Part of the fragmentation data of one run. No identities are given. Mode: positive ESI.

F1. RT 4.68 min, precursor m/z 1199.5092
1143.6482 35
1136.6108 59
1136.1124 63
1135.6089 40
1037.5400 40
578.2953 34
566.3296 42
473.2443 42
453.2451 34
410.2391 57
367.2337 39
340.1650 33
318.1446 39
268.1664 44
233.1279 33
226.1182 100
211.1430 60
183.1489 55

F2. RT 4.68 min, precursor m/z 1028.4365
890.0308 27
889.5450 21
862.4738 18
604.3298 21
453.2413 22
354.1790 35
345.1758 62
323.1712 35
282.1799 21
268.1643 29
226.1536 27
226.1201 100
212.1492 26
211.1411 26
204.0856 20
198.1256 23
197.1357 23
183.1457 36

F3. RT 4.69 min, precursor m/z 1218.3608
1144.6521 74
1143.6478 100
862.4771 46
785.4470 48
784.9472 74
572.8249 41
572.3290 35
426.2360 65
354.1776 74
323.1725 72
298.2127 61
282.1808 47
280.1653 58
226.1188 78
211.1435 48
197.1277 42
185.1281 95
183.1499 34

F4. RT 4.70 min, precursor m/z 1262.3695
1072.5634 65
1072.0549 100
1071.5562 86
973.9985 40
973.5011 36
578.2998 44
566.3300 38
480.3177 37
473.2389 36
465.2121 36
453.2476 38
410.2391 58
367.2341 38
318.1427 33
268.1650 49
226.1182 76
211.1435 45
183.1485 50

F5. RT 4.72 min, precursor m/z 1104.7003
1072.5642 44
1072.0597 63
1071.5607 50
973.9940 32
973.4992 32
566.3259 26
480.3159 26
473.2386 38
410.2403 45
367.2326 32
340.1618 35
318.1424 30
282.1814 25
268.1653 43
226.1189 100
211.1442 49
183.1490 47
169.0974 27

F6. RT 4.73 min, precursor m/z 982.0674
973.9962 28
889.5423 25
677.3965 24
473.2399 43
453.2428 30
410.2387 56
367.2353 28
344.1953 25
340.1619 34
268.1676 40
245.1293 27
227.1193 25
226.1179 100
217.1329 23
211.1441 65
198.1245 30
183.1495 64
136.0768 31

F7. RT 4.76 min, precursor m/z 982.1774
973.9938 18
549.3346 20
410.2373 42
367.2322 23
344.1959 18
340.1612 30
318.1430 20
282.1830 23
245.1274 23
233.1290 24
227.1189 21
226.1187 100
217.1339 33
211.1436 52
198.1259 18
183.1481 47
169.0948 19
136.0737 18

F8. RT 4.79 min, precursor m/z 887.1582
815.7806 40
815.4449 22
507.2231 48
453.2446 22
339.2024 20
326.2036 18
245.1293 56
226.1558 29
226.1185 99
217.1336 58
215.1407 18
212.1481 25
211.1455 46
198.1258 21
187.1436 100
183.1480 54
120.0783 21
110.0715 28

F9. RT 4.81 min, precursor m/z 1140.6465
1052.5970 29
1051.5923 39
862.4766 22
784.9435 19
697.3674 24
624.3706 51
511.2895 35
453.2443 20
436.2558 30
355.2322 27
354.1794 27
327.1659 24
323.1725 36
280.1660 19
226.1186 100
211.1442 29
198.1243 19
183.1491 36

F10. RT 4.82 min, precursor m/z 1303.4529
1144.6581 33
1143.6538 49
1052.5950 52
1051.5939 85
784.9453 25
624.3716 95
598.3052 31
572.3276 29
511.2867 87
440.2522 37
436.2537 46
355.2321 31
327.1680 45
323.1737 44
309.1577 29
226.1196 100
211.1448 30
183.1491 68

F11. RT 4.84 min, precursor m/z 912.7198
697.3773 22
624.3708 20
598.3113 19
453.2400 17
436.2558 27
355.2318 25
354.1774 50
327.1676 21
323.1714 41
228.1314 19
227.1208 20
226.1199 100
211.1452 44
199.1830 19
198.1268 23
183.1497 74
115.0849 22
101.0719 17

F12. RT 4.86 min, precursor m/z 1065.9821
942.4992 31
584.8112 40
584.3067 54
578.3033 30
566.3279 43
473.2377 56
410.2400 44
367.2318 30
344.1971 35
340.1639 53
268.1672 42
245.1291 39
244.1644 29
226.1202 100
217.1352 38
211.1439 57
198.1257 32
183.1502 66

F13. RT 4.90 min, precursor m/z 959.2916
624.3701 16
453.2439 20
436.2584 16
410.2395 26
354.1772 25
339.2010 17
323.1717 26
274.0912 17
227.1232 21
226.1181 100
211.1447 50
204.0861 34
198.1232 33
183.1486 57
169.1367 15
138.0557 34
129.1025 15
115.0875 21

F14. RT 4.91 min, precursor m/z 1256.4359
938.9869 21
938.4828 21
846.4349 19
677.3964 18
566.3285 29
480.3183 23
453.2441 42
436.2543 33
410.2402 51
367.2348 28
340.1633 40
282.1825 21
268.1651 45
226.1196 100
211.1441 52
198.1255 19
183.1499 45
169.0950 20

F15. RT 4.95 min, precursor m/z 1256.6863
624.3704 19
511.2865 19
480.3178 14
453.2421 16
439.2404 15
438.2330 34
437.2572 14
436.2560 38
410.2427 17
323.1700 14
282.1805 14
268.1649 14
227.1237 15
226.1183 100
211.1439 34
204.0859 14
183.1493 41
169.0985 15

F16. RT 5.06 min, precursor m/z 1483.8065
1075.5596 42
1074.5516 63
912.5034 65
911.4968 100
588.2774 31
578.2969 51
567.3304 36
566.3352 68
550.3411 53
436.2564 76
410.2409 50
363.1660 49
341.1820 32
340.1652 39
324.2274 33
268.1659 41
226.1166 87
211.1463 33

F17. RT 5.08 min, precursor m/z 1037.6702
507.2359 16
453.2454 26
436.2551 32
367.2348 26
340.1645 18
323.1695 26
268.1664 21
245.1296 21
233.1301 24
227.1241 20
226.1541 18
226.1187 100
217.1351 17
211.1440 61
198.1251 30
197.1281 16
183.1493 56
136.0743 20

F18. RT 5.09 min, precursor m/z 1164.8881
1143.6377 17
1059.6143 21
640.3818 26
626.3797 18
624.3719 24
598.3013 24
511.2856 18
470.2426 19
437.2562 17
436.2556 48
354.1758 21
345.1792 17
339.2039 17
323.1718 24
226.1193 100
211.1432 44
198.1237 21
183.1496 47

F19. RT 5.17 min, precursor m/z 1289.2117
1167.6118 31
1075.5703 28
1074.5562 38
912.4951 31
911.4926 95
588.2725 28
578.2946 33
566.3286 44
549.3405 28
453.2454 34
410.2388 59
367.2319 48
363.1623 44
340.1611 31
268.1628 34
226.1183 100
211.1427 43
183.1503 34

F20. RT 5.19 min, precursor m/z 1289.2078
1167.6030 32
1075.5696 30
1074.5587 43
912.4991 36
911.4968 81
578.3043 32
566.3297 38
480.3181 29
436.2541 28
410.2380 51
367.2326 39
363.1642 34
340.1629 29
282.1815 32
268.1649 48
226.1186 100
211.1442 32
183.1503 30

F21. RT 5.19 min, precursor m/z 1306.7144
1144.6417 24
1074.5570 20
912.5054 24
911.4897 48
889.5580 20
578.3131 25
566.3254 29
523.3242 20
453.2445 27
436.2572 21
410.2388 23
367.2334 30
340.1584 25
315.2014 21
226.1174 100
211.1437 34
198.1225 20
183.1489 22

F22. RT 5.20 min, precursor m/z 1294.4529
1167.6117 27
1074.5540 39
911.4894 47
588.2822 30
584.3066 28
566.3207 37
549.3370 32
480.3159 38
436.2534 54
410.2349 29
367.2363 37
363.1660 35
340.1613 39
268.1650 59
226.1185 100
211.1411 37
198.1222 32
169.1328 31

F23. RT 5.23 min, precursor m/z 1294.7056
625.3723 15
578.3079 18
566.3235 15
511.2816 17
480.3147 18
453.2476 18
436.2570 32
410.2403 24
408.2571 16
367.2333 22
363.1685 18
354.1766 16
323.1692 15
268.1635 22
226.1205 100
211.1433 28
183.1485 54
129.0994 17

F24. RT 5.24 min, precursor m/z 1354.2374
1171.6003 32
682.3631 32
584.8123 31
578.2940 35
566.3278 39
480.3173 34
473.2386 51
453.2478 44
437.2204 31
410.2419 47
367.2335 45
340.1628 34
318.1463 37
268.1642 69
226.1194 100
211.1446 52
183.1491 47
169.0954 33

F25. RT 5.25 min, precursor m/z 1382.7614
1365.7316 43
1364.7396 88
1363.7263 100
1284.6995 47
1167.6105 41
776.4706 50
737.3666 40
566.3316 61
480.3158 35
465.2157 53
460.2183 35
453.2455 61
410.2392 81
367.2330 71
268.1666 43
245.1304 34
226.1181 96
183.1495 51

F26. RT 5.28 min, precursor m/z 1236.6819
1059.6182 22
905.4877 18
624.3813 17
583.2545 19
533.3031 17
470.2413 18
436.2545 30
342.1833 34
341.1822 95
340.1611 16
323.1679 19
286.1425 26
268.1310 23
227.1185 23
226.1184 100
211.1434 23
198.1240 16
183.1442 20

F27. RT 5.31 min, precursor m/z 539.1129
539.1105 100
537.0953 17
511.1268 7
509.1043 6
482.1156 7
481.1096 9
480.1056 12
450.0784 9
438.0840 11
436.0978 6
418.4987 6
410.8567 6
393.4025 6
378.3488 7
249.1848 6
249.0368 8
213.0102 7
125.0048 8

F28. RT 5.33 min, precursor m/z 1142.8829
946.5312 22
911.4885 26
677.3925 22
583.3060 47
453.2406 24
440.2649 23
436.2546 41
367.2284 26
358.2007 56
354.1813 34
282.1802 27
268.1684 28
261.1223 29
227.1024 30
226.1177 100
211.1430 51
198.1232 23
183.1483 44

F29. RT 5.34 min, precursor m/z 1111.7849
911.4976 19
624.3700 19
470.2436 16
453.2438 21
436.2536 37
410.2376 23
367.2340 21
354.1753 19
340.1620 19
323.1701 25
268.1645 19
227.1197 19
226.1190 100
211.1441 38
198.1253 27
197.1296 17
183.1488 41
169.1353 18

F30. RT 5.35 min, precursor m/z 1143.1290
721.4230 19
583.3039 27
578.3324 16
566.3273 26
465.2213 18
437.2170 21
436.2603 22
367.2330 25
342.1835 16
340.1765 17
323.1791 18
268.1677 24
226.1187 100
211.1452 44
198.1226 17
183.1496 32
169.0953 26
101.0686 16

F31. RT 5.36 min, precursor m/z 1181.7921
1143.6406 22
911.5004 28
624.3735 21
566.3215 22
453.2423 18
436.2527 48
410.2386 27
367.2378 22
363.1670 17
354.1747 20
323.1717 27
268.1639 23
227.1187 17
226.1522 17
226.1184 100
211.1436 44
183.1495 42
169.0989 17

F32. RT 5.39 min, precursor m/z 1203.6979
598.3128 19
567.3323 19
511.2920 27
473.2392 19
436.2569 28
410.2344 26
367.2323 20
354.1769 32
340.1554 26
323.1738 30
268.1610 20
226.1181 100
211.1457 53
198.1241 21
197.1302 18
183.1490 28
169.1344 18
115.0871 30

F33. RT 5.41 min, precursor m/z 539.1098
539.1096 100
537.1671 4
537.1002 12
513.1068 4
482.0939 6
481.1057 8
480.0912 8
466.1144 3
462.0750 5
452.0843 4
451.0856 4
450.0920 5
436.0782 4
422.0948 4
406.0549 6
376.1777 4
343.9182 5
243.1110 4

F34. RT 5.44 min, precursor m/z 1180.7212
1143.6453 24
624.3763 29
480.3145 29
453.2483 17
436.2535 45
410.2423 22
367.2354 30
354.1772 17
327.1620 23
323.1753 31
268.1663 20
245.1296 23
226.1180 100
211.1433 40
207.1116 23
197.1285 17
183.1497 27
169.0984 23

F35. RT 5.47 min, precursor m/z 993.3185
776.4601 14
697.3652 18
624.3738 14
572.8279 16
566.3251 14
436.2575 24
422.2429 14
410.2363 18
354.1735 22
340.1596 18
339.1995 14
323.1715 24
268.1692 20
226.1186 100
211.1449 53
198.1258 23
183.1490 51
115.0866 17

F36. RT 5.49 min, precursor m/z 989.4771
946.5306 19
640.3665 25
624.3708 45
598.2960 25
507.2229 23
453.2465 34
410.2364 21
354.1798 34
323.1729 36
245.1282 24
243.1396 23
233.1291 21
227.1252 21
226.1188 100
211.1442 48
198.1239 38
183.1499 42
115.0860 26

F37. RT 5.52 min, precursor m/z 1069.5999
1059.6174 22
889.5162 19
862.4807 19
697.3673 19
640.3831 22
624.3768 16
470.2360 20
440.2516 18
410.2355 20
354.1758 26
323.1714 36
233.1295 18
226.1169 100
211.1442 59
198.1273 17
183.1499 36
181.0991 25
169.1320 19

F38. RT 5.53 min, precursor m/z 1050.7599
624.3717 31
598.3044 21
549.3373 17
436.2541 33
354.1776 30
327.1627 21
323.1712 20
268.1686 31
245.1312 19
227.1069 20
226.1550 23
226.1178 100
212.1483 18
211.1432 42
198.1239 32
183.1503 67
136.0735 22
115.0837 25

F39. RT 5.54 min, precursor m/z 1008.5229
776.4670 24
624.3716 24
599.2961 17
507.2490 17
422.2397 21
356.1898 17
354.1798 27
340.1640 25
339.1996 16
327.1745 18
325.2343 18
323.1756 26
227.1169 30
226.1194 100
211.1424 48
198.1230 33
183.1494 30
115.0870 17

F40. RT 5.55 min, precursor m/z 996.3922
624.3796 21
473.2375 14
436.2586 16
426.2422 16
354.1752 16
340.1620 21
339.2023 15
327.1722 17
325.1885 13
323.1706 15
309.1520 16
268.1622 13
245.1286 13
226.1173 100
211.1421 44
207.1165 15
198.1258 17
183.1484 40

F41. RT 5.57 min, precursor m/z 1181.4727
946.5206 20
889.5519 19
578.2937 21
511.2914 18
436.2578 36
410.2406 38
367.2387 18
354.1805 18
323.1738 20
294.1793 18
268.1631 29
226.1550 21
226.1179 100
211.1445 33
198.1231 28
183.1491 69
141.1000 20
136.0751 19

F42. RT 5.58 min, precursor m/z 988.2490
640.8997 26
624.3761 24
511.2822 28
437.2629 19
436.2522 27
410.2397 20
327.1677 25
309.1526 26
282.1803 22
245.1269 19
233.1295 26
226.1538 22
226.1172 100
211.1450 41
200.1414 22
198.1244 37
183.1514 63
169.1331 28

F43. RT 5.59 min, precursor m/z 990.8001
640.3690 29
624.3671 24
470.2404 20
452.2809 21
436.2534 25
408.2599 24
327.1639 27
323.1736 33
309.1553 21
242.1509 22
227.1192 39
226.1186 100
217.1320 23
212.1418 20
211.1444 57
198.1245 33
183.1514 48
129.1003 24

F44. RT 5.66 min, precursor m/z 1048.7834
624.3879 15
566.3134 19
465.2139 16
453.2369 17
436.2593 24
354.1765 19
344.1931 15
339.2010 16
323.1725 35
309.1526 14
245.1285 16
226.1544 18
226.1188 100
212.1439 14
211.1491 33
183.1503 29
169.1348 15
169.0961 15

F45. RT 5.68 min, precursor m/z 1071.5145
753.4331 16
640.8777 15
640.3730 14
624.3704 22
511.2921 14
508.2236 13
507.2382 16
436.2568 16
410.2375 14
408.2607 13
324.1721 13
323.1709 18
260.1087 18
226.1563 21
226.1183 100
211.1438 46
183.1525 25
110.0720 14

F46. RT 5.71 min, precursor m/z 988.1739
640.8764 22
640.3774 21
600.3031 21
511.2857 23
470.2396 22
436.2475 21
414.2281 19
354.1772 21
323.1684 28
227.1228 20
226.1570 20
226.1181 100
217.1303 20
211.1431 36
198.1236 29
183.1481 58
129.0999 19
101.0705 33

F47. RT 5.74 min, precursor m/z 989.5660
625.3842 20
624.3691 23
511.2936 17
507.2253 32
444.2448 19
436.2607 25
354.1828 22
327.1686 20
323.1722 27
309.1587 17
245.1295 18
226.1580 23
226.1198 100
211.1435 41
198.1234 20
183.1479 36
115.0869 21
110.0748 18

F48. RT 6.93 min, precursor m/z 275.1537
275.1544 100
273.1780 5
258.1424 8
257.1448 23
243.1319 4
240.1346 9
239.1328 28
217.0759 4
199.0659 4
192.9585 3
190.9628 7
190.9304 5
182.0068 4
181.9067 5
149.0256 4
146.9918 3

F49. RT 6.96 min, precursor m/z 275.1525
275.1545 100
258.1448 6
257.1427 20
240.1396 5
239.1673 4
239.1346 15
228.9759 3
225.1257 4
213.9546 3
205.0688 3
200.1073 3
190.9651 4
187.0691 4
184.8331 3
168.9867 5
165.0405 4
154.9437 4
110.9749 4

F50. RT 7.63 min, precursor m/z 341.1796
341.1789 100
249.0760 4
241.0785 8
229.0727 8
224.0661 4
217.0618 6
211.0673 4
201.0506 7
199.0638 4
197.0888 5
189.0392 5
187.0316 5
184.0439 5
183.0315 8
159.0322 4
159.0011 4
111.9837 7
107.0869 6

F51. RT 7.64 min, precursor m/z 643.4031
359.1890 12
343.1863 2
342.1821 20
341.1791 100

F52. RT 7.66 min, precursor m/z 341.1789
341.1806 100
251.0954 9
241.0710 10
239.0641 7
237.0803 6
229.0739 6
223.0666 7
202.0490 6
195.0182 4
187.0321 9
167.0032 5
165.0059 4
155.0383 9
149.0427 4
144.0923 4
132.9953 4
128.9865 9
105.0687 4

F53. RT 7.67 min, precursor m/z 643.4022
360.1956 4
359.1907 11
343.2098 3
343.1837 4
342.1831 18
341.1787 100

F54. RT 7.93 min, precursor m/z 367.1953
367.1939 100
365.1063 20
349.1645 4
307.2318 4
305.0891 4
270.1909 4
269.0938 4
256.2186 4
217.0524 5
202.0461 4
173.1396 7
153.0278 7
137.0795 5
123.0126 4
117.0760 6
116.9841 4
105.0046 4
98.9754 9

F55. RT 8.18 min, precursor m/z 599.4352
454.2059 3
357.0464 4
356.2207 4
355.2129 25
338.2033 22
337.2046 100
337.0716 4
321.2224 3
321.1915 5
319.1941 24
301.0714 4
277.9604 3
243.1138 4
214.9491 4
207.0421 4
184.0692 4
173.0978 3
135.0813 3

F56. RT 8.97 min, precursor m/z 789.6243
789.6157 3
651.5303 3
618.5129 3
606.5440 2
605.5479 4
604.5404 14
603.5357 41
350.2732 5
185.0776 8
184.0740 100

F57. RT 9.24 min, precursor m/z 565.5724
503.7655 3
328.3455 5
327.3399 24
312.3190 4
311.3140 23
310.3109 100
309.3302 13
300.3174 4
299.3073 21
284.0528 3
283.2826 23
282.3403 4
282.2815 89
282.2389 3
281.2943 14
184.9823 3
144.0930 3

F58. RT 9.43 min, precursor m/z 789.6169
787.0325 2
786.5098 3
651.5337 9
619.5172 3
618.5106 2
605.5449 5
604.5366 18
603.5361 43
350.2698 4
341.3097 3
337.2696 3
245.2236 5
185.0750 6
184.0740 100
133.1059 2
124.9966 3
111.1437 3
109.1059 3

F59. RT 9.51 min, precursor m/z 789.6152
787.5608 4
787.0483 8
786.5373 8
651.5372 5
606.5602 4
605.5432 7
604.5419 10
603.5341 30
354.2998 3
350.2739 6
341.3173 3
339.2889 3
337.2801 3
186.0806 3
185.0730 4
184.0739 100
168.0065 3
125.0026 3

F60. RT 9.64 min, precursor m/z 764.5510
762.6060 5
722.4950 5
721.4753 11
627.5305 13
626.5156 5
625.5168 17
624.5024 7
623.4950 8
603.5439 6
233.1779 6
185.0785 12
184.0737 100
175.1308 6
164.0065 15
157.1252 5
120.9650 8
117.0886 9
87.0479 9

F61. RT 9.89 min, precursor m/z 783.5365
783.5446 7
707.4519 11
649.4147 9
592.3871 6
591.3726 15
533.3237 10
475.2916 9
418.2513 9
417.2377 6
365.1710 6
233.1744 17
203.1297 17
185.0719 8
184.0737 100
175.1320 15
157.1243 7
124.9990 14
87.0470 22

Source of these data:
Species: Homo sapiens
Instrument: maXis
Material: breast milk
Extract: methanol-water (4:1)
Clinical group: healthy
Method: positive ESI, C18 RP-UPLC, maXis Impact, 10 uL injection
